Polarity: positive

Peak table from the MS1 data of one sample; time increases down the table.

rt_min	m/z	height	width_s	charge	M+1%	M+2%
17.51	645.599	6.1e1	5	-	-	-
17.51	533.480	4.3e1	4	-	-	-
17.51	671.614	3.6e1	8	-	-	-
17.51	605.898	3.4e1	9	-	-	-
17.51	726.703	3.0e1	3	-	-	-
17.52	589.549	6.5e1	6	-	-	-
17.52	659.629	5.1e1	9	-	-	-
17.52	710.679	3.6e1	4	-	-	-
17.52	974.796	3.0e1	5	-	-	-
17.52	699.632	3.0e1	5	-	-	-
17.52	486.500	2.6e1	4	-	-	-
17.52	499.511	1.9e1	5	-	-	-
17.52	721.732	1.6e1	5	-	-	-
17.52	703.572	1.5e1	4	-	-	-
17.53	535.490	4.4e1	7	-	-	-
17.53	763.517	3.2e1	5	-	-	-
17.53	519.462	2.9e1	4	-	-	-
17.53	557.457	2.9e1	6	-	-	-
17.54	522.503	6.7e1	8	-	-	-
17.54	670.627	5.8e1	6	-	-	-
17.54	520.487	5.5e1	8	-	-	-
17.54	556.564	5.4e1	4	-	-	-
17.54	518.461	4.6e1	5	-	-	-
17.54	587.527	4.5e1	4	-	-	-
17.54	527.530	4.1e1	3	-	-	-
17.54	703.683	3.7e1	6	-	-	-
17.54	482.471	3.3e1	4	-	-	-
17.54	583.493	3.2e1	4	-	-	-
17.54	808.798	1.7e1	2	-	-	-
17.55	702.858	6.5e1	8	-	-	-
17.55	498.499	5.4e1	23	-	-	-
17.55	547.502	4.7e1	3	-	-	-
17.55	657.594	4.5e1	5	-	-	-
17.55	507.468	3.5e1	8	-	-	-
17.55	509.479	2.7e1	8	-	-	-
17.56	575.527	6.3e1	8	-	-	-
17.56	656.605	6.2e1	18	-	-	-
17.56	584.606	5.3e1	5	-	-	-
17.56	599.522	4.7e1	6	-	-	-
17.56	714.682	4.5e1	11	-	-	-
17.56	641.574	4.2e1	9	-	-	-
17.56	724.690	3.1e1	4	-	-	-
17.56	505.445	2.7e1	14	-	-	-
17.56	466.442	2.6e1	7	-	-	-
17.56	758.757	2.5e1	7	-	-	-
17.56	754.709	2.1e1	6	-	-	-
17.56	472.484	2.0e1	6	-	-	-
17.56	182.188	1.7e1	4	-	-	-
17.56	583.585	5.2e1	4	-	-	-
17.56	838.831	5.0e1	25	-	-	-
17.56	401.932	4.2e1	6	-	-	-
17.56	721.574	2.9e1	5	-	-	-
17.56	585.598	2.6e1	6	-	-	-
17.56	456.462	1.6e1	9	-	-	-
17.57	609.615	7.0e1	2	-	-	-
17.57	560.519	6.9e1	4	-	-	-
17.57	600.540	6.4e1	9	-	-	-
17.57	686.664	6.4e1	5	-	-	-
17.57	512.520	6.1e1	5	1	30	-
17.57	685.442	5.7e1	11	-	-	-
17.57	682.641	5.5e1	4	-	-	-
17.57	541.545	3.9e1	4	-	-	-
17.57	559.482	3.8e1	4	-	-	-
17.57	326.875	3.1e1	8	-	-	-
17.57	313.236	2.0e1	6	-	-	-
17.57	1007.748	1.4e1	4	-	-	-
17.58	704.689	6.6e1	15	-	-	-
17.58	700.672	5.2e1	6	-	-	-
17.58	651.651	4.9e1	5	-	-	-
17.58	643.590	4.7e1	6	-	-	-
17.58	615.559	4.3e1	5	-	-	-
17.58	186.143	3.5e1	4	-	-	-
17.58	612.636	3.0e1	6	-	-	-
17.58	500.500	2.5e1	6	-	-	-
17.58	464.423	2.5e1	4	-	-	-
17.59	512.512	5.3e1	5	-	-	-
17.59	551.536	5.1e1	7	-	-	-
17.59	673.631	4.3e1	5	-	-	-
17.59	338.341	3.2e1	13	-	-	-
17.59	478.436	2.5e1	3	-	-	-
17.60	690.674	7.4e1	3	-	-	-
17.60	498.507	3.8e1	4	-	-	-
17.60	671.615	3.0e1	3	-	-	-
17.60	1006.755	3.0e1	4	-	-	-
17.60	186.149	2.5e1	8	-	-	-
17.60	470.465	2.3e1	4	-	-	-
17.60	493.460	2.0e1	3	-	-	-
17.61	652.653	7.1e1	5	-	-	-
17.61	102.126	5.4e1	4	-	-	-
17.61	613.553	4.1e1	5	-	-	-
17.61	728.698	4.0e1	4	-	-	-
17.61	100.111	3.5e1	3	-	-	-
17.61	766.729	2.5e1	4	-	-	-
17.61	294.935	2.3e1	5	-	-	-
17.61	575.403	2.2e1	6	-	-	-
17.61	447.907	1.9e1	4	-	-	-
17.61	495.479	1.8e1	3	-	-	-
17.61	802.789	5.8e1	9	-	-	-
17.61	526.522	5.7e1	4	-	-	-
17.61	688.660	5.7e1	7	-	-	-
17.61	573.504	4.8e1	9	-	-	-
17.61	651.852	1.9e1	4	-	-	-
17.62	469.925	6.1e1	30	-	-	-
17.62	401.938	5.6e1	18	-	-	-
17.62	704.680	5.6e1	4	-	-	-
17.62	675.653	4.4e1	4	-	-	-
17.62	938.758	3.8e1	5	-	-	-
17.62	657.613	3.0e1	6	-	-	-
17.62	243.941	1.6e1	7	-	-	-
17.63	870.769	5.1e1	11	-	-	-
17.64	482.467	3.0e1	8	-	-	-
17.65	734.776	5.8e1	4	-	-	-
17.65	615.550	5.6e1	4	-	-	-
17.65	1246.765	5.2e1	7	-	-	-
17.65	665.674	3.9e1	6	-	-	-
17.65	421.324	3.5e1	6	-	-	-
17.65	839.831	3.2e1	10	-	-	-
17.65	772.829	3.1e1	2	-	-	-
17.65	855.822	1.8e1	6	-	-	-
17.65	876.803	1.3e1	4	-	-	-
17.66	672.631	6.7e1	4	-	-	-
17.66	589.539	6.0e1	9	-	-	-
17.66	686.643	5.2e1	5	-	-	-
17.66	645.599	5.1e1	5	-	-	-
17.66	1314.752	4.7e1	3	-	-	-
17.66	605.894	4.7e1	10	-	-	-
17.66	975.804	3.8e1	3	-	-	-
17.66	1074.765	3.3e1	5	-	-	-
17.66	1278.704	2.5e1	11	-	-	-
17.66	536.884	1.9e1	4	-	-	-
17.66	462.852	1.8e1	6	-	-	-
17.66	503.428	1.6e1	4	-	-	-
17.67	1178.775	6.5e1	9	-	-	-
17.67	741.874	5.0e1	6	-	-	-
17.67	1142.716	3.6e1	7	-	-	-
17.67	545.471	3.2e1	11	-	-	-
17.67	541.550	3.1e1	4	-	-	-
17.67	493.446	1.7e1	2	-	-	-
17.67	716.693	4.3e1	5	-	-	-
17.67	599.532	3.5e1	4	-	-	-
17.67	527.531	2.5e1	6	-	-	-
17.67	681.718	2.4e1	5	-	-	-
17.67	516.456	2.3e1	6	-	-	-
17.67	872.819	1.6e1	3	-	-	-
17.68	658.621	7.2e1	9	-	-	-
17.68	560.517	5.8e1	5	-	-	-
17.68	670.623	5.2e1	8	-	-	-
17.68	945.838	4.7e1	8	-	-	-
17.68	1314.728	4.6e1	6	-	-	-
17.68	537.912	4.1e1	9	-	-	-
17.68	1013.839	3.4e1	9	-	-	-
17.68	712.665	3.4e1	4	-	-	-
17.68	597.504	3.2e1	7	-	-	-
17.68	710.679	3.1e1	5	-	-	-
17.68	544.478	3.1e1	6	-	-	-
17.68	1008.805	2.8e1	4	-	-	-
17.68	854.796	2.4e1	6	-	-	-
17.68	1414.704	2.0e1	5	-	-	-
17.68	1247.743	1.5e1	7	-	-	-
17.69	101.070	7.0e1	6	-	-	-
17.69	534.501	6.5e1	12	-	-	-
17.69	702.682	5.8e1	12	-	-	-
17.69	242.924	3.6e1	8	-	-	-
17.69	703.873	2.8e1	6	-	-	-
17.69	682.605	2.7e1	7	-	-	-
17.69	771.864	2.5e1	3	-	-	-
17.69	1149.783	2.4e1	5	-	-	-
17.69	1058.757	2.1e1	5	-	-	-
17.70	718.729	5.8e1	7	-	-	-
17.70	809.859	5.5e1	12	-	-	-
17.70	498.501	4.3e1	3	-	-	-
17.70	698.640	3.8e1	3	-	-	-
17.70	673.642	3.3e1	4	-	-	-
17.70	701.669	3.1e1	8	-	-	-
17.70	744.718	3.0e1	9	-	-	-
17.70	1081.795	2.6e1	3	-	-	-
17.71	591.561	7.1e1	8	-	-	-
17.71	115.088	6.8e1	6	-	-	-
17.71	510.500	6.5e1	13	-	-	-
17.71	628.573	6.2e1	13	-	-	-
17.71	659.617	5.6e1	11	-	-	-
17.71	601.542	5.5e1	4	-	-	-
17.71	539.532	5.4e1	6	-	-	-
17.71	742.708	2.9e1	5	-	-	-
17.71	1043.827	2.3e1	3	-	-	-
17.72	649.627	6.6e1	4	-	-	-
17.72	712.672	3.8e1	5	-	-	-
17.72	480.451	2.8e1	9	-	-	-
17.72	505.452	2.3e1	5	-	-	-
17.72	513.513	2.2e1	5	-	-	-
17.72	673.623	5.9e1	7	-	-	-
17.72	583.597	4.9e1	10	-	-	-
17.72	663.646	4.7e1	4	-	-	-
17.72	1074.729	3.6e1	6	-	-	-
17.72	492.447	2.9e1	7	-	-	-
17.73	688.670	7.3e1	11	-	-	-
17.73	575.526	6.8e1	7	-	-	-
17.73	631.579	6.5e1	7	-	-	-
17.73	560.510	6.2e1	5	-	-	-
17.73	520.480	5.4e1	13	-	-	-
